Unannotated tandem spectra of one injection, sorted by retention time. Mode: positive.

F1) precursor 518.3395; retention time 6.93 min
productMz <- c(82.1125, 83.0866, 85.0772, 87.0932, 128.0828, 172.1405, 178.9189, 251.0507, 299.0661, 307.0782, 307.1090, 308.1158, 363.1710, 364.1820, 419.2323, 420.2449, 475.3055, 476.3060, 504.9874)
ab <- c(4, 6, 6, 4, 6, 5, 4, 50, 5, 8, 70, 7, 100, 23, 39, 15, 18, 6, 4)

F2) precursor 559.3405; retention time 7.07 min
productMz <- c(85.0767, 87.0930, 95.0495, 112.0880, 127.0212, 128.9229, 149.0959, 183.0856, 188.9789, 204.9539, 222.9444, 222.9644, 223.9677, 224.9641, 261.0211, 278.9853, 279.0269, 280.0299, 281.0288, 335.0892, 336.0925, 447.3522)
ab <- c(7, 3, 3, 1, 5, 5, 4, 2, 2, 7, 3, 45, 4, 3, 3, 3, 100, 15, 5, 20, 4, 2)

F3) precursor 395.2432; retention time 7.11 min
productMz <- c(85.0776, 85.1023, 95.0872, 110.0725, 112.0883, 131.0017, 145.0173, 173.0129, 174.9923, 177.0075, 189.0074, 254.7578, 303.2337, 331.1816, 349.1936, 349.2397, 350.2013, 350.2410, 367.2028, 368.2125, 395.2405)
ab <- c(5, 4, 3, 5, 4, 3, 4, 5, 3, 5, 5, 3, 15, 7, 15, 40, 5, 5, 5, 4, 100)

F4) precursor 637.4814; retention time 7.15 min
productMz <- c(89.0611, 125.0011, 133.0871, 169.0276, 191.1092, 219.1043, 233.1904, 237.1156, 250.2569, 275.0926, 293.1588, 295.1688, 349.2227, 377.2149, 405.3062, 433.2748, 451.2934, 457.2935, 563.4085, 591.4854, 619.4722, 620.4753)
ab <- c(13, 8, 9, 8, 11, 10, 55, 12, 13, 12, 10, 27, 15, 9, 12, 17, 11, 18, 26, 10, 100, 57)

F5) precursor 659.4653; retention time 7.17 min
productMz <- c(85.1023, 97.0857, 99.8542, 117.0919, 143.1419, 190.2122, 327.2255, 399.3093, 419.2626, 420.2639, 468.8976, 479.2827, 491.2808, 492.2861, 509.1338, 591.1998, 659.4641)
ab <- c(1, 1, 1, 1, 1, 1, 1, 9, 5, 1, 1, 4, 2, 1, 1, 1, 100)

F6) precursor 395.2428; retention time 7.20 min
productMz <- c(76.0897, 82.9698, 85.0663, 112.0886, 116.9731, 161.0370, 173.0131, 174.9926, 177.0078, 189.0068, 249.7457, 303.2340, 331.1838, 349.1951, 349.2339, 350.2428, 395.2404)
ab <- c(2, 2, 2, 3, 2, 2, 3, 3, 3, 7, 2, 9, 10, 8, 37, 11, 100)

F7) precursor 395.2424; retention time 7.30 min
productMz <- c(83.0862, 85.0771, 87.0929, 95.0865, 110.0725, 116.9731, 122.8317, 173.0128, 189.0083, 206.8783, 215.1573, 303.2028, 303.2342, 311.8594, 331.1823, 349.1953, 349.2406, 350.2053, 350.2449, 355.1909, 395.2400)
ab <- c(2, 2, 2, 2, 3, 2, 2, 3, 4, 2, 2, 3, 13, 2, 3, 8, 35, 2, 9, 3, 100)

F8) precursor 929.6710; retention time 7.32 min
productMz <- c(117.0921, 238.8196, 323.0414, 352.9688, 929.6714)
ab <- c(3, 2, 2, 2, 100)

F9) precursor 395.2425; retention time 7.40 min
productMz <- c(90.9779, 110.0723, 136.9999, 158.8422, 158.9547, 158.9661, 187.0284, 189.0064, 191.1089, 206.1203, 303.2341, 349.1944, 349.2338, 350.2419, 395.2403)
ab <- c(15, 3, 2, 2, 3, 15, 2, 3, 3, 5, 12, 8, 39, 8, 100)

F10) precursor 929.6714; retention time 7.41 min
productMz <- c(85.0675, 98.9236, 131.0350, 694.9264, 929.6708)
ab <- c(1, 1, 2, 1, 100)

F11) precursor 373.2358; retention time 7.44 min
productMz <- c(90.9771, 135.8257, 161.1339, 162.9535, 327.1940, 327.2267, 328.2348, 329.2488, 373.2373)
ab <- c(88, 4, 5, 4, 7, 100, 27, 5, 36)

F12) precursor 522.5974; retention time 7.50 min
productMz <- c(85.1020, 90.9780, 91.8762, 98.9849, 270.3180, 276.1062, 298.3499, 381.3317, 439.8530, 477.8292, 495.8337, 522.5970)
ab <- c(1, 1, 1, 1, 2, 1, 2, 7, 5, 2, 10, 100)

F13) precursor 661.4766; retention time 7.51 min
productMz <- c(85.1023, 87.0452, 89.0608, 90.9778, 112.0884, 117.0924, 128.0443, 133.0878, 255.0592, 279.0632, 291.2337, 397.0159, 399.3069, 400.3167, 439.2102, 443.6628, 479.2742, 480.2813, 495.2770, 518.2451, 551.3378, 607.3987)
ab <- c(15, 8, 15, 11, 9, 12, 7, 10, 8, 7, 9, 16, 100, 26, 14, 8, 64, 10, 38, 7, 13, 8)

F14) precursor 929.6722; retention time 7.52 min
productMz <- c(106.9217, 107.9777, 210.1762, 217.2216, 376.1559, 929.6704)
ab <- c(1, 1, 2, 2, 1, 100)

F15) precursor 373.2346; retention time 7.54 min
productMz <- c(87.0929, 90.9772, 97.0774, 111.0805, 143.1753, 163.0987, 327.1935, 327.2262, 328.2299, 373.2388)
ab <- c(3, 86, 3, 3, 3, 4, 10, 100, 34, 29)

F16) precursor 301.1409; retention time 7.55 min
productMz <- c(85.0770, 90.9773, 98.0722, 107.9680, 110.0721, 111.0794, 111.0930, 112.0874, 125.0839, 134.0739, 136.0886, 138.1044, 149.0835, 151.0989, 201.8509, 211.1287, 228.9444, 258.1485, 261.1868, 277.9135, 301.1453)
ab <- c(7, 7, 7, 9, 15, 6, 8, 15, 7, 6, 8, 6, 10, 8, 5, 9, 6, 6, 22, 6, 100)

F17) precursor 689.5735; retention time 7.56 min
productMz <- c(81.0708, 82.0318, 85.1023, 87.0452, 87.0925, 89.0608, 90.9775, 95.0865, 123.9063, 200.8384, 269.2509, 279.0624, 292.2923, 323.0901, 341.2687, 385.2969, 387.1560, 399.3095, 429.3225, 443.3370, 689.5724)
ab <- c(6, 4, 4, 5, 4, 5, 4, 8, 4, 4, 9, 9, 4, 5, 5, 5, 4, 14, 9, 11, 100)

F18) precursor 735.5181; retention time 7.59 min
productMz <- c(81.0324, 81.0708, 87.0453, 90.9776, 115.0764, 117.0923, 158.9647, 279.0619, 323.0918, 341.2701, 355.2836, 367.1170, 385.2986, 399.3153, 429.3236, 473.3520, 487.3675, 488.3716, 519.4511, 621.4280, 669.4461, 735.5138)
ab <- c(4, 4, 6, 6, 6, 12, 4, 6, 11, 4, 9, 4, 15, 16, 6, 5, 6, 3, 4, 3, 4, 100)

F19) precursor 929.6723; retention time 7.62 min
productMz <- c(88.9604, 117.0921, 121.9567, 475.4563, 490.2572, 620.5773, 929.6699)
ab <- c(1, 1, 1, 1, 1, 2, 100)

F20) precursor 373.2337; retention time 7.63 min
productMz <- c(80.9488, 90.9772, 150.9231, 160.9652, 242.1518, 268.1324, 293.8331, 327.2270, 328.2307, 366.2504, 373.2360)
ab <- c(4, 69, 3, 3, 2, 3, 2, 100, 25, 3, 27)

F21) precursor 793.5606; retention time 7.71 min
productMz <- c(85.0768, 87.0453, 89.0608, 90.9778, 99.0818, 115.0764, 117.0925, 226.9530, 233.1768, 279.0602, 323.0919, 367.1117, 399.3064, 400.3146, 411.1456, 443.3342, 444.3436, 487.3602, 488.3727, 531.3855, 532.3979, 793.5542)
ab <- c(5, 3, 3, 3, 3, 6, 10, 3, 3, 13, 13, 12, 14, 2, 3, 22, 3, 15, 4, 21, 2, 100)

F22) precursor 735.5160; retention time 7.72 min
productMz <- c(90.9780, 99.0815, 115.0763, 117.0920, 158.9653, 226.9550, 279.0647, 323.0859, 329.2455, 341.2713, 355.2868, 367.1169, 385.2923, 386.2992, 399.3076, 429.3217, 430.3299, 443.3347, 473.3523, 474.3537, 487.3622, 735.5140)
ab <- c(5, 2, 2, 2, 4, 5, 7, 13, 2, 6, 3, 4, 12, 2, 11, 10, 2, 10, 7, 2, 10, 100)

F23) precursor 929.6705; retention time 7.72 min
productMz <- c(80.9488, 90.9779, 131.0361, 182.1899, 182.2057, 216.9255, 226.9535, 329.2469, 929.6707)
ab <- c(2, 3, 3, 2, 2, 4, 3, 2, 100)

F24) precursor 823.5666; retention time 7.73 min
productMz <- c(90.9779, 216.9254, 226.9538, 279.0648, 323.0866, 367.1191, 385.2993, 399.3085, 411.1446, 429.3190, 443.3352, 444.3450, 473.3441, 474.3518, 487.3600, 517.3676, 531.3967, 561.4030, 757.5112, 802.5361, 802.8927, 823.5655)
ab <- c(4, 2, 4, 6, 17, 9, 6, 8, 2, 10, 12, 3, 9, 2, 9, 8, 7, 2, 7, 2, 3, 100)

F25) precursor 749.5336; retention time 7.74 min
productMz <- c(80.9484, 90.9771, 158.9641, 206.8957, 216.9225, 226.9517, 323.0863, 342.8724, 352.9003, 355.2853, 367.1112, 399.3095, 410.8584, 443.3344, 487.3598, 488.3629, 683.4540, 725.8373, 726.1679, 726.5020, 740.3363, 749.5335)
ab <- c(27, 27, 23, 4, 59, 40, 13, 8, 9, 3, 15, 16, 8, 17, 28, 13, 10, 8, 11, 9, 5, 100)

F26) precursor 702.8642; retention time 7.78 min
productMz <- c(80.9483, 89.0604, 90.9771, 133.0874, 158.9640, 216.9228, 218.9223, 226.9301, 226.9513, 227.9583, 283.2641, 294.9381, 296.8647, 306.9001, 362.9259, 430.9222, 432.6767, 465.6969, 561.5245, 563.5122)
ab <- c(9, 2, 48, 1, 46, 7, 1, 4, 100, 4, 1, 8, 8, 4, 20, 5, 1, 1, 1, 5)

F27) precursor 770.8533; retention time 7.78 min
productMz <- c(80.9491, 89.0609, 90.9771, 133.0873, 137.9321, 148.9391, 158.9641, 187.1981, 216.9254, 226.9515, 294.9428, 296.8675, 306.8962, 356.9011, 362.9326, 430.9185, 432.8480, 442.1864)
ab <- c(11, 3, 57, 3, 3, 2, 46, 2, 12, 100, 4, 4, 3, 2, 15, 5, 5, 3)

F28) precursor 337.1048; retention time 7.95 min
productMz <- c(102.0922, 149.0709, 164.9493, 202.1092, 213.1153, 232.9321, 244.8893, 246.8909, 272.8717, 274.8693, 290.8489, 290.8766, 292.8794, 296.1497, 298.8279, 308.8123, 310.8535, 314.8224, 314.8593, 315.8904, 326.8232, 337.1042)
ab <- c(9, 28, 6, 6, 8, 6, 6, 22, 29, 19, 7, 33, 25, 47, 17, 20, 6, 17, 18, 26, 21, 100)

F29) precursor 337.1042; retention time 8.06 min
productMz <- c(174.9793, 180.9846, 246.8875, 258.3258, 297.8775, 315.8903, 326.8224, 337.1035)
ab <- c(5, 4, 8, 6, 8, 30, 6, 100)

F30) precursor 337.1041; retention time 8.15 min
productMz <- c(85.5800, 86.3600, 94.7529, 107.7164, 130.2912, 130.7586, 137.7084, 184.4823, 207.9057, 315.8906, 337.1049)
ab <- c(4, 4, 4, 5, 5, 5, 5, 5, 5, 31, 100)

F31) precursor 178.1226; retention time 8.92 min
productMz <- c(88.0232, 90.9489, 91.0558, 98.9855, 102.9493, 113.9655, 114.9497, 119.0509, 120.0543, 121.0660, 131.9755, 132.9609, 141.9607, 142.9688, 147.0463, 150.9814, 155.9771, 156.9771, 161.0614, 172.9523, 174.9877, 178.1255)
ab <- c(5, 1, 12, 1, 1, 1, 1, 41, 4, 1, 1, 1, 1, 1, 3, 1, 11, 3, 1, 5, 14, 100)

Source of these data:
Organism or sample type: Homo sapiens
Acquired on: Q Exactive
Preparation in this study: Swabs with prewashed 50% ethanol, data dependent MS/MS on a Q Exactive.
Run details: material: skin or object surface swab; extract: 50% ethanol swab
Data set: MS Group 4 Person 4.1 through 4.4
MassIVE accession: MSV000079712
